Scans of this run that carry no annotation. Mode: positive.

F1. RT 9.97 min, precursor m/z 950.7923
{921.7471, 100},{863.6879, 37}

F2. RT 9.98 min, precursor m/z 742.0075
{742.0060, 100},{577.8499, 26},{659.9277, 12},{627.5320, 4},{576.8399, 1}

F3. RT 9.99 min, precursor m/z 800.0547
{742.0065, 100},{577.8520, 24},{800.0590, 16},{659.9295, 11}

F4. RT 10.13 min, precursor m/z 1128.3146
{1128.3141, 100},{920.7702, 90},{575.5037, 12},{429.0891, 9},{782.7262, 9},{355.0698, 8},{599.5010, 5},{903.7465, 4}

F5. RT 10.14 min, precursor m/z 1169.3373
{1128.3141, 100},{1169.3506, 55},{920.7692, 22},{891.2477, 15},{1128.8680, 9},{429.0869, 6},{355.0677, 5}

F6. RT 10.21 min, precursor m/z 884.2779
{877.7288, 100},{872.7659, 25},{884.2867, 12},{599.5024, 4},{575.5044, 4}

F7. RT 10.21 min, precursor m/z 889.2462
{877.7229, 100},{884.2808, 22},{872.7740, 21},{884.7687, 8},{579.8260, 7},{889.2458, 6},{580.8285, 6},{612.8831, 4}

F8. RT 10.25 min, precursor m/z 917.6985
{917.6993, 100},{896.7718, 89},{551.5035, 61},{623.5038, 31},{879.7426, 7}

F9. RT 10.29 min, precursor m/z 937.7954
{822.7545, 100},{549.4888, 71},{551.5040, 36},{523.4691, 28},{577.5164, 25},{937.7947, 19},{801.6967, 11},{796.7407, 7}

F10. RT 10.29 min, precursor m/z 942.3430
{822.7524, 100},{937.7932, 60},{549.4881, 52},{942.3450, 37},{551.5027, 28},{523.4711, 17},{577.5219, 17},{801.7040, 13},{937.5790, 7},{937.9305, 5},{59.0634, 5}

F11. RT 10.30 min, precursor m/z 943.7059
{943.7178, 100},{822.7572, 60},{937.7961, 38},{549.4874, 27},{551.5015, 14},{577.5164, 7},{523.4717, 7},{937.9100, 5},{801.6924, 5},{796.7446, 3},{937.5772, 3}

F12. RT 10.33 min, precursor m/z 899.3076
{848.7709, 100},{575.5024, 68},{551.5026, 36},{577.5175, 33},{578.5204, 22},{549.4858, 22},{626.5209, 14},{882.7534, 13},{625.5161, 6},{552.5055, 6},{600.5049, 6},{603.5343, 5},{899.3147, 4}

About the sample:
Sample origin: Mus musculus
Method: QTOF positive mode
Time: 1 year old
Material: retinal tissue
Sex: male
Title: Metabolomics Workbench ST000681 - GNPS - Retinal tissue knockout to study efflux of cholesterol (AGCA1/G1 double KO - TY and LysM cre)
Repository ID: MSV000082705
